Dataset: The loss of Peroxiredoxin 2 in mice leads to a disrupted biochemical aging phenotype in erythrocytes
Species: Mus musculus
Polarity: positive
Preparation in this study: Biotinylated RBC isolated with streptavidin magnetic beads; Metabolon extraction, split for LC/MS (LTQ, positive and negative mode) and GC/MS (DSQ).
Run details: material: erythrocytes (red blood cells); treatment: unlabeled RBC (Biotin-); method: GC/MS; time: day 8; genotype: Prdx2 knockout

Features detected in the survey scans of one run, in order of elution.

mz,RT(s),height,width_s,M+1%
67.3,744,1.0e5,2,-
106.1,744,9.4e4,2,-
120.2,744,7.0e4,1,-
105.1,745,3.0e5,1,-
71.1,745,2.7e5,1,-
78.1,745,2.5e5,1,-
134.2,745,2.1e5,1,-
119.1,745,2.0e5,1,-
69.2,745,1.9e5,1,-
90.1,745,1.9e5,2,-
104.2,745,1.9e5,1,-
117.1,745,1.8e5,1,-
72.4,745,1.4e5,1,-
65.1,745,1.3e5,1,-
85.1,745,1.0e5,2,-
103.2,745,9.2e4,1,-
70.2,745,6.6e4,2,-
66.1,745,6.4e4,4,-
96.1,745,1.0e5,2,-
56.1,745,8.6e4,2,-
132.3,745,7.3e4,2,-
206.5,745,1.4e5,4,-
148.0,746,7.6e4,5,-
341.1,747,7.0e4,1,-
267.1,747,6.4e4,1,-
221.4,748,7.9e4,2,-
149.1,748,6.9e4,1,-
282.3,748,6.8e4,1,-
283.2,748,7.0e4,2,-
280.7,748,1.0e5,2,-
221.0,748,8.9e4,1,-
73.9,748,6.5e4,1,-
146.2,749,6.4e4,1,-
129.2,749,6.9e4,2,-
282.2,749,6.6e4,3,-
76.1,750,7.8e4,1,-
204.3,750,7.8e4,1,-
221.1,750,6.7e4,2,23
217.2,751,1.1e5,1,-
205.2,751,7.4e4,1,-
